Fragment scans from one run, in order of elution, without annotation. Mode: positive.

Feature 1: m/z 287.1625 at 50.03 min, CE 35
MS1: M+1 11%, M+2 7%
n	mass/charge	INTENSITY %
1	98.0162	4
2	129.1528	3
3	213.1049	3
4	224.8127	4
5	244.0771	9
6	244.8796	26
7	245.9111	100
8	246.7189	9
9	253.9509	2
10	260.0324	3
11	263.8607	4
12	268.1696	19
13	270.2445	9
14	279.3353	4

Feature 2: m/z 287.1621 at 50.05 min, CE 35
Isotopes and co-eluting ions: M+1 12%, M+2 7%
n	mass/charge	INTENSITY %
1	98.1148	23
2	185.1391	100
3	186.0826	53
4	196.2516	22
5	212.7635	30
6	226.0328	24
7	240.9155	49
8	242.8323	44
9	244.9454	91
10	245.9326	74
11	247.0841	21
12	268.0391	41
13	269.0538	29
14	270.1000	34

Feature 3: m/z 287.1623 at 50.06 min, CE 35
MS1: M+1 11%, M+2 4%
n	mass/charge	INTENSITY %
1	98.0557	23
2	122.9478	12
3	185.1327	100
4	186.1807	13
5	196.1057	22
6	197.2277	16
7	212.9207	39
8	239.8954	32
9	244.9323	41
10	245.9827	36
11	266.9404	16
12	268.1959	33
13	269.2295	37
14	269.9723	16

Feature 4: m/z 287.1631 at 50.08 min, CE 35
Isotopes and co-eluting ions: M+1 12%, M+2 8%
n	mass/charge	INTENSITY %
1	185.0866	100
2	186.0329	55
3	196.0053	25
4	240.2375	26
5	241.0497	54
6	243.9923	21
7	244.9883	92
8	245.8134	71
9	258.0997	28
10	265.7971	61
11	268.1215	28
12	270.1395	35
13	273.9193	42
14	278.8327	26

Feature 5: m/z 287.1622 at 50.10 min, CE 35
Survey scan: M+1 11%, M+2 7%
n	mass/charge	INTENSITY %
1	98.0560	21
2	185.0962	100
3	240.9350	21
4	244.9971	40
5	245.9207	41
6	266.0511	25
7	267.0630	51
8	268.1862	31
9	269.1852	24
10	270.2248	26
11	271.8561	23
12	272.7856	19
13	274.0792	47
14	275.0070	18

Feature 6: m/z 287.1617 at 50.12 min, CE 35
n	mass/charge	INTENSITY %
1	98.0670	33
2	185.0981	100
3	196.1292	33
4	241.0191	26
5	245.0252	63
6	245.9596	83
7	262.7881	22
8	265.1163	48
9	266.0763	48
10	267.1325	44
11	268.1036	37
12	269.0850	32
13	270.1644	43
14	274.2276	19

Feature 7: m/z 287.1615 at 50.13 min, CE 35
n	mass/charge	INTENSITY %
1	98.0549	35
2	184.9836	52
3	186.1071	18
4	240.0741	22
5	245.1512	72
6	245.9562	100
7	252.7896	18
8	263.7637	19
9	265.7789	79
10	266.7468	86
11	269.2644	26
12	270.2906	77
13	272.7167	29
14	274.0379	55

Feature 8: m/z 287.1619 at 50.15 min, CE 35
n	mass/charge	INTENSITY %
1	98.0817	25
2	185.1780	62
3	239.9356	15
4	244.9557	46
5	245.8526	100
6	246.9271	15
7	265.1321	43
8	266.0606	74
9	267.2654	19
10	268.1312	19
11	269.2526	18
12	270.1645	24
13	273.1012	17
14	274.1932	31

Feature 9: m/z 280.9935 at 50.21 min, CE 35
n	mass/charge	INTENSITY %
1	233.0980	4
2	239.0621	13
3	239.8782	100
4	240.9905	5
5	257.0086	2
6	259.1271	6
7	260.0992	7
8	261.2136	4
9	269.0524	3

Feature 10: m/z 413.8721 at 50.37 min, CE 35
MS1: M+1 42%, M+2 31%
n	mass/charge	INTENSITY %
1	298.0504	9
2	299.0347	19
3	300.0045	18
4	313.8882	11
5	340.9619	17
6	341.9377	10
7	368.2430	16
8	368.8786	100
9	369.8470	54
10	370.9065	39
11	386.7212	27
12	387.7289	13
13	392.0710	14
14	393.3449	10

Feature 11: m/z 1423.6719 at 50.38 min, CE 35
n	mass/charge	INTENSITY %
1	513.8938	21
2	1000.8679	34
3	1089.9552	31
4	1189.9856	41
5	1291.8328	35
6	1358.3810	83
7	1370.1329	79
8	1397.8499	80
9	1400.2041	100

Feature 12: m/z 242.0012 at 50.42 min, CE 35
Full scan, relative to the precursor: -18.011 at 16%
n	mass/charge	INTENSITY %
1	98.0800	2
2	183.1162	2
3	196.9315	4
4	198.9798	4
5	199.9923	18
6	201.0029	18
7	202.0588	3
8	217.7657	3
9	222.9280	15
10	223.9582	100
11	224.9140	15
12	231.7746	3

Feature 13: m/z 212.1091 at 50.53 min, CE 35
n	mass/charge	INTENSITY %
1	154.9473	16
2	167.0403	24
3	168.9111	24
4	169.9931	88
5	171.0384	86
6	171.9258	15
7	185.0166	14
8	188.9068	25
9	192.9668	100
10	194.0350	37
11	195.0833	64
12	201.9621	54
13	203.0376	63
14	203.9133	13

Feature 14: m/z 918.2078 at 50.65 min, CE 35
n	mass/charge	INTENSITY %
1	582.6913	43
2	859.5549	75
3	860.6136	56
4	861.8331	58
5	872.4928	58
6	882.1819	68
7	886.6741	100
8	894.5494	78
9	895.3505	33
10	899.2152	91
11	901.5260	83
12	904.2504	84
13	905.7805	42
14	912.2181	38

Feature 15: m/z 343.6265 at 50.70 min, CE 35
n	mass/charge	INTENSITY %
1	162.0289	24
2	214.9048	54
3	297.3403	9
4	297.9956	100
5	299.0552	20
6	303.0120	8
7	315.7796	7
8	319.1230	8
9	324.9326	8
10	325.8747	7
11	330.1323	10
12	331.0855	13
13	333.3005	12
14	334.1688	7

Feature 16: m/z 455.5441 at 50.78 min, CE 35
n	mass/charge	INTENSITY %
1	340.0820	36
2	341.1177	24
3	380.7711	54
4	381.8645	21
5	382.9646	67
6	398.8680	26
7	408.7811	100
8	409.9986	93
9	410.8573	85
10	433.8469	64
11	436.1341	33
12	436.9604	44
13	438.0395	31
14	452.4578	26

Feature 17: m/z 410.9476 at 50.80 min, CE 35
n	mass/charge	INTENSITY %
1	268.9633	15
2	296.9107	100
3	297.9556	32
4	299.0245	16
5	314.8217	15
6	366.9552	27
7	387.9326	23
8	388.7319	15
9	392.2452	24
10	394.0996	19
11	395.3355	15
12	399.3303	15
13	401.3091	30
14	402.1360	16

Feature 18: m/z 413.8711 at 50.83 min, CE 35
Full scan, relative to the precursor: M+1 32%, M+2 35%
n	mass/charge	INTENSITY %
1	298.0669	10
2	298.9947	13
3	300.0460	23
4	300.9297	9
5	313.9711	15
6	340.9914	21
7	341.9932	12
8	343.0230	7
9	368.1257	11
10	368.8748	100
11	369.9007	44
12	371.0031	50
13	387.3436	12
14	388.4295	13

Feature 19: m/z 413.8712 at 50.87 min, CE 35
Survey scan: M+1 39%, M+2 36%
n	mass/charge	INTENSITY %
1	297.0158	10
2	298.1058	13
3	299.0445	15
4	299.9399	15
5	300.9647	11
6	314.0005	14
7	341.0044	23
8	341.9125	14
9	342.9691	9
10	368.9024	100
11	369.9365	54
12	370.9336	41
13	386.3666	12
14	386.9998	13

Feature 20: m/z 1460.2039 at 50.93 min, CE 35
n	mass/charge	INTENSITY %
1	1344.7034	100
2	1346.7769	30
3	1428.1301	50

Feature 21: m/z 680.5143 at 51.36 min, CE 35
n	mass/charge	INTENSITY %
1	458.9222	9
2	534.0762	16
3	550.8859	10
4	564.7578	100
5	566.0635	45
6	566.8207	18
7	599.4349	18
8	628.2414	32
9	633.6215	31
10	644.0342	17
11	646.5778	22
12	655.2469	10
13	656.9115	13
14	664.3915	13

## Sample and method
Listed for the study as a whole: Lotus japonicus, blank sample
Mass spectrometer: LTQ-FT (Thermo Fisher Scientific)
Sample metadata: ecotype: MG-20; tissue: flower; organism: Lotus japonicus
Data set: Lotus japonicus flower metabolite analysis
